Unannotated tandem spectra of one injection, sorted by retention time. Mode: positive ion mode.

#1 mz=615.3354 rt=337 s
LARGE: 202.087 313.155 325.155
MEDIUM: 180.105 314.158 315.170
SMALL: 146.061 148.077 203.092 281.167 303.174 316.174 326.158 327.170 365.139 367.161 419.103 490.233

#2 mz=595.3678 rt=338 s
LARGE: 180.106
MEDIUM: 181.109 303.173
SMALL: 124.080 126.096 304.177 305.188 343.168 344.175 345.182 457.259 468.252 470.267 471.271

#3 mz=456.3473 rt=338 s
LARGE: 85.034 135.121 149.100 277.219
MEDIUM: 95.091 107.090 109.106 121.106 133.106 144.107 147.121 149.136 161.136 189.131 259.208 278.223 361.239 379.251

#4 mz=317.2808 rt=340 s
LARGE: 81.075 83.091 95.091 97.106 107.090 109.106 121.106 133.105 135.121 147.121 149.137
MEDIUM: 93.075 119.090 123.121 161.138 163.153 175.152 245.231

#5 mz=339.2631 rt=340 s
LARGE: 180.106 228.051
MEDIUM: 181.111 229.054 282.032
SMALL: 81.075 133.106 135.121 138.094 145.106 147.117 206.048 222.048 224.063 230.049 240.058 242.074 283.033

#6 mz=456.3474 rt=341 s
LARGE: 85.034 109.105 121.105 135.122 147.121 149.100 189.133 277.220
MEDIUM: 81.076 107.089 123.122 144.107 145.104 151.115 159.121 163.117 241.199 259.209

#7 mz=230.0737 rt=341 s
LARGE: 158.064 202.035
MEDIUM: 130.033 169.056 174.040
SMALL: 115.059 147.031 156.085 168.084 170.062 175.026 184.078 186.041 196.079 197.087 202.072 203.038 215.043

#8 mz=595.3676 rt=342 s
LARGE: 180.106
MEDIUM: 162.059 181.110 190.054 208.064 303.173
SMALL: 124.080 146.064 304.176 305.187 337.255 343.167 344.175 345.185 355.267 462.269 468.251 470.265

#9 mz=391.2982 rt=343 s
LARGE: 147.121 159.121 161.136 309.260 327.270 355.265
MEDIUM: 105.075 107.090 121.106 133.106 135.121 145.106 199.152 201.167 213.167 215.183 337.256 373.276

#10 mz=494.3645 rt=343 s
LARGE: 85.034 123.048 333.244
MEDIUM: 144.106 305.249 334.248 435.276
SMALL: 124.051 149.101 163.080 189.131 306.254 335.250 351.256 431.246 436.279 449.258 467.265

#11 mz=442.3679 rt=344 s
LARGE: 85.034
MEDIUM: 144.106 147.121 149.100
SMALL: 86.037 95.091 97.106 107.090 109.107 121.106 123.120 133.105 135.122 149.137 161.138 189.132 249.187 263.241

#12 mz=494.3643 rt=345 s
LARGE: 123.048 333.246
MEDIUM: 85.034 144.107 149.101 305.251 334.248 435.276
SMALL: 86.038 111.049 124.052 145.110 163.078 189.129 306.254 335.250 436.277 449.258

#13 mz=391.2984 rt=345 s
LARGE: 159.121 161.138 355.265
MEDIUM: 105.074 109.105 121.106 133.105 135.121 145.106 147.121 149.138 171.122 199.151 213.169 309.262 327.271 337.253 356.270

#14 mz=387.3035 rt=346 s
LARGE: 133.106 135.122 145.105 147.121 159.120 161.137 199.153 369.281
MEDIUM: 95.089 105.075 107.090 119.090 121.107 149.136 173.136 177.132 213.168 337.256

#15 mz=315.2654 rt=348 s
LARGE: 81.075 93.075 95.091 107.090 109.106 121.106 135.121 261.225 279.234
MEDIUM: 79.060 97.070 123.121 131.090 133.106 139.116 147.122 149.137 161.137

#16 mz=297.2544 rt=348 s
LARGE: 81.075 93.075 95.091 107.091 109.106 121.106 135.122 261.225 279.236
MEDIUM: 79.060 97.106 105.075 119.091 133.106 145.106 147.121 149.137 161.138

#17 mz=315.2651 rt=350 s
LARGE: 81.076 93.074 95.090 109.106 121.106 135.121 261.224 279.236
MEDIUM: 79.060 105.075 107.090 119.091 123.121 133.106 139.117 147.122 149.136 161.138

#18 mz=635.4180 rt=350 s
LARGE: 563.378
MEDIUM: 564.382
SMALL: 131.074 565.385

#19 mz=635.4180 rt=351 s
LARGE: 563.378
MEDIUM: 564.380
SMALL: 565.385

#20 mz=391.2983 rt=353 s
LARGE: 145.105 309.260 355.265
MEDIUM: 107.090 133.105 147.121 149.136 159.121 161.137 187.152 199.151 201.167 213.168 215.182 227.182 310.264 337.255 356.268

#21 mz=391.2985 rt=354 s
LARGE: 145.105 309.260 355.266
MEDIUM: 107.090 133.105 147.121 149.136 159.121 161.137 199.152 201.167 213.167 215.183 227.182 310.264 337.255 356.269
SMALL: 245.156

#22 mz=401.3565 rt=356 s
LARGE: 121.106 135.121 147.121 161.136 189.167 201.167 383.334
MEDIUM: 107.090 109.106 127.116 133.106 145.105 149.137 163.152 175.153 203.183 215.183 365.323

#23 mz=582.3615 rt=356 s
LARGE: 146.064 174.059 192.069
MEDIUM: 147.067
SMALL: 128.053 147.122 159.123 175.062 190.053 193.073 208.067 213.168 337.256 355.266 356.269 373.278

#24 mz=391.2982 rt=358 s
LARGE: 145.105 147.121 309.259 325.255 355.266
MEDIUM: 119.091 133.105 149.138 159.122 161.136 199.151 201.167 213.167 215.183 310.264 326.258 337.255 353.250

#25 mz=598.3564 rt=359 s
LARGE: 162.059 190.054 208.064 355.266
MEDIUM: 163.062 209.067 356.268
SMALL: 146.064 180.106 191.057 199.149 213.166 227.149 227.183 245.156 319.245 337.254 462.269

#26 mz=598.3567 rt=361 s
LARGE: 162.059 190.054 208.064 355.265
MEDIUM: 146.064 209.067 356.268
SMALL: 147.067 163.063 191.057 192.069 213.165 245.157 247.172 319.246 337.252 357.274 462.270

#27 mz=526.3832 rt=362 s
LARGE: 142.030 367.338
MEDIUM: 109.107 135.121 147.122 149.136 159.122 161.136 163.152 175.153 215.184 255.215 283.245 368.342
SMALL: 121.106 173.137 189.166 385.349

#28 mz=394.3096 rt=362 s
LARGE: 85.034
MEDIUM: 79.060 93.075 107.091 119.089 121.105 133.105 144.106 145.107
SMALL: 91.058 95.090 135.122 147.119 149.137 157.055 159.118 333.211 392.283

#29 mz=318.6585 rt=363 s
LARGE: 256.053 282.031
MEDIUM: 119.090 133.106 145.103 147.119 210.049 220.033 238.040 246.010 254.035 264.021 283.035 300.044
SMALL: 159.121 192.037 228.056 254.205

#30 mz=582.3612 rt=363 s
LARGE: 146.064 174.059 192.069
MEDIUM: 355.265
SMALL: 128.054 146.033 147.067 147.120 159.120 162.059 175.062 190.054 193.072 208.064 337.254 338.256 356.267 373.274

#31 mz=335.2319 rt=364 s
LARGE: 151.079
MEDIUM: 152.084 191.111
SMALL: 123.087 135.121 177.094 196.141 199.061 294.246

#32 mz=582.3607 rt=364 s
LARGE: 146.064 174.059 192.069
MEDIUM: 147.067 355.265
SMALL: 128.054 147.120 159.121 161.138 162.059 175.062 190.054 193.072 208.064 337.254 356.268 357.277 373.278

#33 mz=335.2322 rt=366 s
LARGE: 151.080
MEDIUM: 191.110
SMALL: 93.075 95.091 107.091 109.108 123.085 135.085 135.119 145.106 152.083 163.079 163.116 177.093 192.113 205.121

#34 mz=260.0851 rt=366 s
LARGE: 245.053
MEDIUM: 203.043 216.052
SMALL: 130.070 158.063 159.072 174.042 175.048 184.079 200.073 204.047 212.075 217.056 228.050 229.056 230.031 246.056 247.053

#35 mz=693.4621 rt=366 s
LARGE: 621.418
MEDIUM: 622.419
SMALL: 131.075 621.348 623.425

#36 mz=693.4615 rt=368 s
LARGE: 621.420 622.424
SMALL: 131.074 623.423

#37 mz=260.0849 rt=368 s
LARGE: 245.053
MEDIUM: 200.075 203.044 216.050 230.031 246.056
SMALL: 121.105 159.072 174.044 175.049 202.033 204.049 212.075 217.060 228.049 229.054 247.015 247.048

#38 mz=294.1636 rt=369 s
LARGE: 106.070
MEDIUM: 81.076 93.074 95.092 135.124 260.168
SMALL: 91.059 105.072 107.076 107.090 118.066 119.091 123.123 125.099 133.106 135.088 147.126 159.123

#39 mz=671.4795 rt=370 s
LARGE: 131.075
MEDIUM: 103.080 277.220 357.279
SMALL: 117.097 132.075 151.116 173.134 175.136 189.120 249.184 335.227 358.283 362.269 363.219 363.254 669.402 669.491

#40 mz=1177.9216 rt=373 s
LARGE: 357.281
MEDIUM: 358.285 375.292 785.593
SMALL: 339.271 340.274 359.288 376.295 393.302 767.583 768.586 786.597 787.600

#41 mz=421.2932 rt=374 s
LARGE: 149.100
MEDIUM: 121.105 189.132
SMALL: 95.091 107.089 109.106 119.089 133.105 135.121 147.122 149.138 150.105 151.081 159.121 175.116 185.134 187.115 203.146

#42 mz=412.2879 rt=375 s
LARGE: 357.280
MEDIUM: 95.090 107.091 133.106 135.121 145.107 147.121 159.123 161.136 163.153 175.152 213.167 215.185 243.216 244.217 247.172 358.286 397.313

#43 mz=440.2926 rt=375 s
LARGE: 299.261
MEDIUM: 149.100 268.269 300.266
SMALL: 95.091 107.091 109.106 121.106 135.123 147.120 149.135 155.015 161.137 185.136 187.152 189.134 383.335 421.348

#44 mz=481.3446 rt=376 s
LARGE: 306.282
MEDIUM: 149.100 184.079 189.130 307.287 313.216 341.212 397.277 398.278
SMALL: 140.075 147.121 150.106 190.137 191.111 342.217 437.267 463.320 479.273

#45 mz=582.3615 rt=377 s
LARGE: 146.064 174.059 192.069 355.265
MEDIUM: 147.068 193.073 356.269
SMALL: 128.053 159.121 161.136 175.062 213.168 227.145 245.157 247.171 319.245 337.255 357.272

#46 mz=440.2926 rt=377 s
LARGE: 299.261
MEDIUM: 149.101 268.267 300.265
SMALL: 81.076 93.076 95.092 107.091 109.106 121.104 123.123 133.104 135.122 161.136 185.133 187.154 189.132 421.352

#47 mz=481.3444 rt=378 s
LARGE: 184.077 306.281 397.273
MEDIUM: 109.105 149.101 189.130 191.107 307.285 313.214 341.210 398.281 479.275
SMALL: 95.092 135.121 151.081 175.115 308.291 464.321

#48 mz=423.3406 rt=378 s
LARGE: 149.100
MEDIUM: 150.104 189.132
SMALL: 93.076 105.075 107.092 109.105 121.106 145.105 149.136 159.120 161.137 175.116 201.130 201.168 203.146 227.149 245.158

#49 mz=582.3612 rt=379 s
LARGE: 146.064 174.059 192.069 355.266
MEDIUM: 147.068 193.073 356.269
SMALL: 147.121 159.122 175.062 199.152 213.167 227.145 245.157 247.171 273.187 337.255 357.271

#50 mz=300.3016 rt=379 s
LARGE: 252.273 282.282
MEDIUM: 95.090 253.273 264.271 265.277
SMALL: 79.060 81.076 83.055 93.074 96.088 97.106 107.092 109.106 121.107 135.123 283.285 284.296

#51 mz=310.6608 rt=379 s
LARGE: 248.027 266.037
MEDIUM: 145.105 186.029 202.022 204.037 220.031 222.048 230.016 238.042 240.057 267.039 284.046
SMALL: 105.075 159.122 199.153 254.206 293.214

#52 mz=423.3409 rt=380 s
LARGE: 149.101
MEDIUM: 123.050 137.064 150.103 203.147
SMALL: 93.075 95.091 107.091 119.090 121.106 147.123 149.137 159.125 173.136 175.116 189.133 201.130 389.306

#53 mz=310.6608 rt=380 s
LARGE: 238.043 248.027 266.037
MEDIUM: 145.106 186.027 202.022 204.038 220.031 222.047 230.017 240.058 284.047
SMALL: 105.075 119.092 147.122 159.120 184.010 267.041

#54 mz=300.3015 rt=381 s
LARGE: 252.272 264.271 282.282
MEDIUM: 283.286
SMALL: 79.058 81.076 83.092 86.066 93.078 95.058 95.091 96.085 107.089 123.120 135.121 253.275 265.276 282.250

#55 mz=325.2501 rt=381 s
LARGE: 279.235 307.230
MEDIUM: 121.105 153.096 155.111 195.142 280.239
SMALL: 95.089 107.090 109.104 111.122 139.116 196.149 197.158 209.158 223.171 251.239 308.234

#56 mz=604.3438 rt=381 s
LARGE: 214.051
MEDIUM: 215.055 413.269 414.272
SMALL: 146.064 174.058 175.063 192.070 193.072 216.057 232.064 266.038 355.266 356.270 415.275 421.070 431.280 602.374

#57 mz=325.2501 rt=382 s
LARGE: 279.235 307.229
MEDIUM: 153.095 155.110 195.141 209.157 280.238
SMALL: 93.075 95.091 107.090 111.048 111.122 121.107 139.115 196.148 197.158 223.173 251.239

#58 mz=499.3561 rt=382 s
LARGE: 497.317
MEDIUM: 333.243 461.296 497.804
SMALL: 117.097 124.044 131.077 146.062 187.040 233.191 275.202 291.202 439.302 461.796 462.294 479.315 481.332 496.309

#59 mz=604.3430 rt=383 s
LARGE: 214.051
MEDIUM: 413.268
SMALL: 123.126 147.123 148.007 192.069 193.073 215.054 414.272 431.268 482.255 483.264 533.363 561.340 579.354 601.368 602.367 602.447

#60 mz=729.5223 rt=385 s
LARGE: 131.074
MEDIUM: 103.080 117.096
SMALL: 132.079 175.140 189.116 233.176 247.159 303.171 339.261 355.264 411.218 413.268 727.483

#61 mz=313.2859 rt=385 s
LARGE: 293.214
MEDIUM: 81.075 83.091 91.060 93.075 95.090 97.107 105.074 107.092 109.105 125.102 131.091 133.106 135.122 151.118 238.042 265.214 294.219

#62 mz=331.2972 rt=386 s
LARGE: 81.076 83.091 95.091 97.106 109.106 121.106 123.120 133.105 135.121 147.122 149.136 161.136 175.152 245.229 263.238
MEDIUM: 107.091 119.090 163.153

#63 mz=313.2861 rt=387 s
LARGE: 93.075 95.090 109.105 119.090 133.106 293.216
MEDIUM: 81.075 83.090 97.106 105.073 107.089 121.106 123.121 135.121 137.100 147.122 175.153 265.221

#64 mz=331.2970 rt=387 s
LARGE: 81.075 83.091 95.090 97.106 107.090 109.106 119.091 121.105 123.121 133.106 135.121 147.121 149.137 161.136 163.153 263.241
MEDIUM: 137.136 245.231

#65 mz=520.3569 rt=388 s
LARGE: 184.077
MEDIUM: 104.112
SMALL: 86.102 105.115 125.005 185.081 258.113 337.276 502.331 503.332

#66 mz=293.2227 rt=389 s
LARGE: 95.091 121.069 151.116 165.130 237.155
MEDIUM: 91.060 93.077 95.054 107.054 107.091 109.107 125.103 133.099 135.089 152.121 163.153 164.122

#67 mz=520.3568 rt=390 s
LARGE: 184.077
MEDIUM: 104.112
SMALL: 86.102 105.115 125.004 185.080 258.114 337.277 502.331 503.332

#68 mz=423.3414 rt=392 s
LARGE: 149.100 189.131
MEDIUM: 150.104 175.117
SMALL: 105.075 107.089 121.106 123.046 123.120 135.119 147.120 151.080 173.135 187.116 190.136 203.148 219.178 252.270

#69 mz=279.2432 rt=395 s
LARGE: 81.076 95.090 109.106
MEDIUM: 67.060 79.060 93.075 121.106 123.120 131.089 137.138
SMALL: 105.075 107.089 123.085 135.119 145.106 149.138 151.153 261.224

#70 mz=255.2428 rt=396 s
LARGE: 253.220
MEDIUM: 97.070
SMALL: 69.076 79.060 81.075 83.092 91.061 93.073 95.089 97.032 97.106 109.105 111.086 121.106 127.079 135.121 149.139 211.169

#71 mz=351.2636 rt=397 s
LARGE: 349.238
MEDIUM: 95.089 274.094 311.192 325.201
SMALL: 106.069 121.035 123.047 151.046 174.996 179.038 318.249 329.196 349.189

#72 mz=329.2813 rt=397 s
LARGE: 81.075 95.091 109.106 121.105 261.226 279.236
MEDIUM: 79.060 97.107 107.091 119.089 123.121 131.089 133.106 135.121 139.116 149.137 175.152 243.213

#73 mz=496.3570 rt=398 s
LARGE: 184.077
SMALL: 104.111 121.105 124.043 125.004 131.075 135.123 147.121 149.102 165.090 185.081 201.166 222.132 313.276 335.212 425.343 493.264 494.351

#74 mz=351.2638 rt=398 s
LARGE: 349.238
MEDIUM: 123.048
SMALL: 95.055 95.090 106.069 121.032 133.105 137.065 149.064 151.044 171.036 177.109 274.092 311.195 318.253 333.247

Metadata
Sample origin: Mus musculus
MS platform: impact
Run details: health: Chagas disease (infected); treatment: Trypanosoma cruzi infection (CL+Luc); infection phase: post; material: feces; extract: 50% methanol; latitude and longitude as deposited: 32.84 N, 117.26 W; method: LC-MS C18 positive ESI, maXis Impact; time: day 90 post-infection
